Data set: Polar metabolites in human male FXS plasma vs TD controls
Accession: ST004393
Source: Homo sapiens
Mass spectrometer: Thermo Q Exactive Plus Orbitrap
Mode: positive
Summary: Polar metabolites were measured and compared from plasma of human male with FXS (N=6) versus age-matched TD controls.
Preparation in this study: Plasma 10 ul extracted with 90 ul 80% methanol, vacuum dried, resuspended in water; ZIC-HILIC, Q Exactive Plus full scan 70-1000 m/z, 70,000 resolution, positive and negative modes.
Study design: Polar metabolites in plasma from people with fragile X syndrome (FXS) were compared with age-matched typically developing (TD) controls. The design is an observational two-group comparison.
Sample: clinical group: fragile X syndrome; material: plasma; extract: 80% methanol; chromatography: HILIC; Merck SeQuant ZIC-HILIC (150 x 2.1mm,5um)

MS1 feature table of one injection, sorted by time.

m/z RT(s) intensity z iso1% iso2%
234.097 457 2.4e5 - - -
193.133 457 1.1e5 - - -
375.187 457 9.3e4 - - -
172.096 457 8.6e4 - - -
171.076 457 7.7e4 - - -
333.168 457 7.5e4 - - -
270.109 457 7.2e4 - - -
383.217 457 7.0e4 - - -
161.096 457 6.0e4 - - -
119.060 457 5.2e4 - - -
136.056 457 4.5e4 - - -
204.123 458 2.9e5 - - -
150.077 458 2.4e5 - - -
80.948 458 1.7e5 - - -
137.059 458 1.5e5 - - -
118.090 458 1.3e5 - - -
269.100 458 1.2e5 - - -
119.083 458 1.1e5 - - -
138.055 458 1.1e5 - - -
159.076 458 9.9e4 - - -
216.086 458 8.9e4 - - -
182.033 458 8.2e4 - - -
141.006 458 7.0e4 - - -
126.066 458 6.8e4 - - -
102.128 460 4.4e5 - - -
201.123 460 2.1e5 - - -
183.113 460 1.9e5 - - -
247.140 460 1.9e5 - - -
156.113 460 1.8e5 - - -
284.196 460 1.7e5 - - -
310.113 460 1.4e5 - - -
168.113 460 1.4e5 - - -
316.190 460 1.3e5 - - -
303.118 460 1.3e5 - - -
293.134 460 1.1e5 - - -
209.092 460 9.6e4 - - -
72.045 460 9.5e4 - - -
192.138 460 7.2e4 - - -
178.071 460 7.0e4 - - -
292.035 460 7.0e4 - - -
230.121 460 6.1e4 - - -
428.275 461 1.2e5 - - -
270.054 461 1.0e5 - - -
234.133 461 8.7e4 - - -
197.092 461 5.6e4 - - -
170.129 463 4.2e5 - - -
85.076 463 3.2e5 - - -
165.102 463 2.3e5 - - -
155.081 463 2.0e5 - - -
351.158 463 1.8e5 - - -
164.118 463 1.5e5 - - -
118.082 463 1.5e5 - - -
296.020 463 1.1e5 - - -
158.117 463 1.1e5 - - -
236.139 463 1.1e5 - - -
130.097 463 9.8e4 - - -
292.102 463 9.8e4 - - -
155.154 463 9.4e4 - - -
332.095 463 9.0e4 - - -
185.164 463 8.7e4 - - -
249.144 463 7.9e4 - - -
202.155 463 6.1e4 - - -
158.129 464 3.4e5 - - -
948.601 464 1.8e5 - - -
180.138 464 1.4e5 - - -
416.373 464 1.1e5 - - -
122.077 464 6.0e4 - - -
198.043 466 1.5e5 - - -
110.066 466 1.4e5 - - -
199.056 466 9.9e4 - - -
186.076 466 9.1e4 - - -
168.149 466 8.9e4 - - -
124.079 467 3.9e5 - - -
156.069 467 3.2e5 - - -
192.113 467 2.3e5 - - -
132.149 467 2.0e5 - - -
141.121 467 2.0e5 - - -
159.092 467 7.8e4 - - -
77.071 467 7.6e4 - - -
156.065 468 2.3e5 - - -
182.092 468 2.1e5 - - -
161.093 468 1.9e5 - - -
179.154 468 1.3e5 - - -
208.133 468 1.2e5 - - -
163.086 468 1.1e5 - - -
213.142 468 1.0e5 - - -
385.003 468 9.8e4 - - -
231.181 468 8.7e4 - - -
183.160 468 7.9e4 - - -
318.129 470 4.8e5 - - -
81.045 470 4.2e5 - - -
198.087 470 3.4e5 - - -
176.118 470 3.4e5 - - -
82.053 470 3.0e5 - - -
89.108 470 2.7e5 - - -
212.103 470 2.7e5 - - -
136.087 470 2.3e5 - - -
151.086 470 2.3e5 - - -
194.032 470 2.2e5 - - -
200.040 470 2.2e5 - - -
166.086 470 1.8e5 - - -
218.128 470 1.6e5 - - -
150.102 470 1.5e5 - - -
232.040 470 1.5e5 - - -
138.066 470 1.5e5 - - -
197.128 470 1.3e5 - - -
202.107 470 1.3e5 - - -
248.233 470 1.3e5 - - -
367.163 470 1.2e5 - - -
160.181 470 1.2e5 - - -
153.122 470 1.2e5 - - -
189.159 470 1.2e5 - - -
948.490 470 1.2e5 - - -
182.165 470 1.1e5 - - -
174.102 470 1.1e5 - - -
209.149 470 1.0e5 - - -
282.202 470 9.9e4 - - -
266.171 470 8.0e4 - - -
111.068 471 4.6e5 - - -
297.005 471 3.6e5 - - -
299.002 471 2.0e5 - - -
123.092 471 1.5e5 - - -
136.021 471 1.3e5 - - -
124.076 471 1.3e5 - - -
158.030 471 9.3e4 - - -
184.079 473 2.6e5 - - -
239.160 473 1.7e5 - - -
234.054 473 1.4e5 - - -
252.191 473 1.2e5 - - -
116.072 473 1.1e5 - - -
208.108 473 8.6e4 - - -
107.090 474 4.0e5 - - -
190.097 474 3.6e5 - - -
134.071 474 3.5e5 - - -
255.155 474 3.4e5 - - -
294.202 474 2.7e5 - - -
181.097 474 2.2e5 - - -
223.165 474 2.0e5 - - -
184.181 474 1.9e5 - - -
256.128 474 1.9e5 - - -
146.980 474 1.8e5 - - -
185.092 474 1.6e5 - - -
125.038 474 1.5e5 - - -
118.134 474 1.5e5 - - -
222.123 474 1.4e5 - - -
165.113 474 1.4e5 - - -
758.568 474 1.1e5 - - -
264.097 474 1.1e5 - - -
196.108 474 1.1e5 - - -
214.126 474 1.1e5 - - -
170.081 474 9.4e4 - - -
247.106 476 2.3e5 - - -
149.128 476 2.1e5 - - -
156.096 476 1.7e5 - - -
250.176 476 1.6e5 - - -
218.092 476 1.4e5 - - -
141.051 476 1.3e5 - - -
152.082 476 1.2e5 - - -
115.050 477 2.8e5 - - -
189.113 477 2.1e5 - - -
124.024 477 1.6e5 - - -
222.181 477 1.6e5 - - -
335.094 477 1.4e5 - - -
203.139 477 1.0e5 - - -
148.087 478 3.6e5 - - -
154.097 478 3.1e5 - - -
285.126 478 2.9e5 - - -
249.155 478 2.6e5 - - -
146.129 478 1.8e5 - - -
87.079 478 1.7e5 - - -
385.003 478 1.6e5 - - -
274.139 478 1.5e5 - - -
212.212 478 1.4e5 - - -
155.118 478 1.4e5 - - -
204.179 478 1.3e5 - - -
124.041 478 1.2e5 - - -
216.066 478 1.1e5 - - -
147.149 478 1.0e5 - - -
201.160 478 9.6e4 - - -
165.051 480 4.9e5 - - -
263.146 480 4.3e5 - - -
954.485 480 4.2e5 - - -
152.022 480 3.5e5 - - -
140.002 480 3.2e5 - - -
142.097 480 2.6e5 - - -
220.557 480 2.3e5 - - -
181.028 480 2.3e5 - - -
172.045 480 1.8e5 - - -
991.381 480 1.6e5 - - -
91.055 480 1.5e5 - - -
72.056 480 1.5e5 - - -
290.075 480 1.5e5 - - -
184.045 480 1.3e5 - - -
210.054 480 1.2e5 - - -
264.119 480 1.1e5 - - -
786.599 480 9.2e4 - - -
132.102 481 4.0e5 - - -
132.087 481 3.9e5 - - -
965.268 481 3.8e5 3 206 -
281.029 481 3.5e5 - - -
200.044 481 3.3e5 - - -
132.094 481 2.8e5 - - -
191.186 481 2.6e5 - - -
180.087 481 2.1e5 - - -
991.269 481 2.1e5 - - -
391.101 481 2.1e5 - - -
105.122 481 2.0e5 - - -
227.125 481 2.0e5 - - -
151.039 481 1.8e5 - - -
194.077 481 1.7e5 - - -
954.039 481 1.6e5 3 202 -
192.076 481 1.6e5 - - -
131.081 481 1.5e5 - - -
229.129 481 1.4e5 - - -
122.071 481 1.1e5 - - -
253.147 481 1.1e5 - - -
174.160 481 8.8e4 - - -
119.086 481 7.3e4 - - -
132.090 483 4.4e5 - - -
264.191 483 3.1e5 - - -
186.106 483 3.0e5 - - -
340.153 483 2.6e5 - - -
267.155 483 2.3e5 - - -
107.061 483 2.0e5 - - -
348.070 483 1.8e5 - - -
162.102 483 1.3e5 - - -
120.091 483 1.2e5 - - -
954.264 484 3.2e5 - - -
130.062 484 2.8e5 - - -
954.707 484 2.6e5 - - -
268.051 484 2.0e5 - - -
252.048 484 1.6e5 - - -
184.108 484 1.5e5 - - -
203.102 485 4.1e5 - - -
195.134 485 1.4e5 - - -
281.190 485 1.2e5 - - -
167.048 485 1.1e5 - - -
331.111 487 4.6e5 - - -
954.151 487 4.0e5 - - -
972.158 487 2.6e5 - - -
365.086 487 1.7e5 - - -
88.095 487 1.2e5 - - -
120.081 487 9.8e4 - - -
979.607 488 4.3e5 3 104 -
225.144 488 3.1e5 - - -
191.040 488 2.9e5 - - -
268.186 488 2.7e5 - - -
193.154 488 1.7e5 - - -
337.096 488 1.4e5 - - -
161.128 488 1.0e5 - - -
311.123 488 9.1e4 - - -
358.218 490 2.8e5 - - -
986.387 490 1.6e5 - - -
315.127 490 1.5e5 - - -
209.149 490 1.3e5 - - -
986.276 490 1.3e5 - - -
291.118 490 1.2e5 - - -
129.139 490 1.1e5 - - -
282.202 490 9.7e4 - - -
140.082 490 9.7e4 - - -
185.032 491 4.6e5 - - -
979.496 491 4.0e5 3 190 -
169.986 491 3.2e5 - - -
331.092 491 2.4e5 - - -
183.079 491 2.3e5 - - -
294.060 491 2.0e5 - - -
185.092 491 1.3e5 - - -
94.065 491 1.2e5 - - -
82.066 491 1.2e5 - - -
200.184 491 1.2e5 - - -
128.090 491 1.1e5 - - -
112.051 491 9.4e4 - - -
315.114 493 3.4e5 - - -
146.165 493 2.8e5 - - -
80.050 493 2.8e5 - - -
218.128 493 2.6e5 - - -
79.042 493 2.1e5 - - -
201.123 493 1.8e5 - - -
210.123 493 1.6e5 - - -
210.072 493 1.4e5 - - -
140.071 493 1.4e5 - - -
118.090 493 1.2e5 - - -
161.165 493 1.2e5 - - -
125.107 493 1.2e5 - - -
160.097 493 1.0e5 - - -
103.123 493 8.9e4 - - -
187.108 494 3.9e5 - - -
965.155 494 1.9e5 - - -
293.145 494 1.5e5 - - -
226.050 494 1.3e5 - - -
112.076 494 1.0e5 - - -
120.091 494 1.0e5 - - -
160.181 494 8.7e4 - - -
131.047 495 4.9e5 - - -
980.053 495 4.2e5 - - -
225.053 495 3.8e5 - - -
85.029 495 2.9e5 - - -
146.092 495 2.8e5 - - -
130.044 495 2.8e5 - - -
130.065 495 2.7e5 - - -
142.134 495 2.6e5 - - -
145.097 495 2.3e5 - - -
189.123 495 2.1e5 - - -
112.039 495 2.0e5 - - -
824.248 495 1.8e5 - - -
130.097 495 1.7e5 - - -
160.108 495 1.2e5 - - -
306.181 495 1.1e5 - - -
188.139 495 1.1e5 - - -
83.050 495 8.8e4 - - -
210.112 495 7.8e4 - - -
194.092 495 7.4e4 - - -
173.092 497 2.7e5 - - -
111.044 497 1.7e5 - - -
317.056 497 1.6e5 - - -
236.139 497 1.6e5 - - -
179.118 497 1.6e5 - - -
222.123 497 1.1e5 - - -
139.050 497 1.0e5 - - -
124.076 497 9.8e4 - - -
196.144 497 9.7e4 - - -
185.165 497 7.2e4 - - -
144.982 498 4.4e5 - - -
103.087 498 3.5e5 - - -
255.097 498 3.0e5 - - -
193.097 498 2.7e5 - - -
180.113 498 1.9e5 - - -
167.081 498 1.6e5 - - -
198.123 498 1.5e5 - - -
152.070 498 1.1e5 - - -
209.092 498 7.8e4 - - -
128.118 500 4.7e5 - - -
110.060 500 3.3e5 - - -
87.056 500 3.0e5 - - -
190.118 500 2.7e5 - - -
179.154 500 2.4e5 - - -
199.071 500 1.4e5 - - -
98.072 500 9.6e4 - - -
116.034 500 9.6e4 - - -
215.102 500 7.7e4 - - -
316.190 501 2.1e5 - - -
119.118 501 1.6e5 - - -
284.196 501 1.3e5 - - -
288.119 501 1.1e5 - - -
212.212 501 1.1e5 - - -
166.086 501 1.0e5 - - -
197.128 501 1.0e5 - - -
143.154 501 1.0e5 - - -
180.087 501 1.0e5 - - -
137.059 501 9.1e4 - - -
166.134 501 8.1e4 - - -
194.084 503 3.9e5 - - -
477.113 503 3.5e5 - - -
159.149 503 2.0e5 - - -
942.851 503 1.9e5 - - -
273.108 503 1.4e5 - - -
786.599 503 1.3e5 - - -
428.275 503 1.2e5 - - -
118.082 503 1.2e5 - - -
274.092 503 1.0e5 - - -
263.123 503 1.0e5 - - -
241.154 503 7.6e4 - - -
237.087 504 1.7e5 - - -
463.098 504 1.5e5 - - -
214.099 504 1.3e5 - - -
222.116 504 1.3e5 - - -
277.062 504 1.2e5 - - -
279.159 504 1.2e5 - - -
195.076 504 1.1e5 - - -
217.118 504 9.7e4 - - -
346.020 505 2.5e5 - - -
942.950 505 1.9e5 - - -
703.574 505 1.7e5 - - -
942.751 505 1.2e5 2 121 -
758.568 505 1.2e5 - - -
943.149 507 2.1e5 - - -
98.060 507 1.1e5 - - -
77.801 507 1.0e5 - - -
293.149 508 4.3e5 - - -
134.045 508 3.7e5 - - -
451.044 508 2.5e5 - - -
943.051 508 2.4e5 - - -
464.082 508 1.8e5 - - -
88.039 510 3.1e5 - - -
845.074 510 1.6e5 2 100 -
277.198 510 1.4e5 - - -
515.036 511 3.9e5 2 55 -
226.026 511 2.9e5 - - -
680.055 511 2.8e5 - - -
214.518 511 2.4e5 - - -
699.030 511 2.0e5 - - -
206.025 511 2.0e5 - - -
307.113 511 2.0e5 - - -
77.801 511 1.7e5 - - -
926.466 511 1.7e5 - - -
73.564 511 1.6e5 - - -
186.539 511 1.4e5 - - -
269.100 511 1.4e5 - - -
498.060 512 4.9e5 2 34 -
339.034 512 3.6e5 - - -
